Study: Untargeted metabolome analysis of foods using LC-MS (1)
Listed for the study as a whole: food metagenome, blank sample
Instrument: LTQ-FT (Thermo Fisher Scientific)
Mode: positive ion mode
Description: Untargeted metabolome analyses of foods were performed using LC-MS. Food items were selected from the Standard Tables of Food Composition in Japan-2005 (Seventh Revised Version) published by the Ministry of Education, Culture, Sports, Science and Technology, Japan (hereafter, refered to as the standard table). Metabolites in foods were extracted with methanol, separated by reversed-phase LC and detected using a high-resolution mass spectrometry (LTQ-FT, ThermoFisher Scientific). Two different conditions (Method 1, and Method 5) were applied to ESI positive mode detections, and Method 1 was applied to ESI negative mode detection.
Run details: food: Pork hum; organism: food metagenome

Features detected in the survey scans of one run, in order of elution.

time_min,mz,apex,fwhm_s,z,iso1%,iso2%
68.31,809.582,1.3e4,22,-,-,-
68.37,1113.549,6.4e4,15,1,54,-
68.42,583.757,2.4e5,18,-,-,-
68.42,1053.513,9.0e4,12,2,135,-
68.42,582.248,4.6e4,18,-,-,-
68.42,986.553,2.8e4,15,-,-,-
68.42,966.114,1.6e4,23,-,-,-
68.47,963.493,1.2e5,30,1,48,-
68.47,510.746,8.0e4,21,2,44,-
68.47,960.479,7.2e4,14,-,-,-
68.47,941.935,5.5e4,18,-,-,-
68.47,539.249,4.3e4,12,2,58,-
68.47,517.715,4.0e4,14,-,-,-
68.47,942.025,3.6e4,24,-,-,-
68.47,679.327,2.7e4,15,-,-,-
68.47,940.263,2.0e4,12,-,-,-
68.47,999.514,1.7e4,18,-,-,-
68.52,795.454,1.5e5,18,1,50,-
68.52,941.845,6.8e4,18,-,-,-
68.52,941.164,6.1e4,21,-,-,-
68.52,1055.575,5.9e4,18,-,-,-
68.52,942.221,5.2e4,24,-,-,-
68.52,942.017,5.1e4,24,-,-,-
68.52,968.471,4.6e4,18,-,-,-
68.52,560.319,3.2e4,35,-,-,-
68.52,943.178,2.9e4,18,-,-,-
68.52,942.909,2.8e4,18,-,-,-
68.52,516.971,2.8e4,38,-,-,-
68.52,940.777,2.4e4,18,-,-,-
68.52,943.091,2.2e4,24,-,-,-
68.52,943.863,1.6e4,21,-,-,-
68.52,408.277,1.5e4,33,-,-,-
68.52,940.354,1.3e4,20,-,-,-
68.57,183.086,2.0e5,1189,-,-,-
68.57,941.298,1.8e5,21,-,-,-
68.57,964.818,4.7e4,21,-,-,-
68.57,942.797,4.3e4,18,-,-,-
68.57,188.310,3.0e4,24,-,-,-
68.57,1127.641,2.6e4,28,-,-,-
68.57,939.501,1.5e4,18,2,85,-
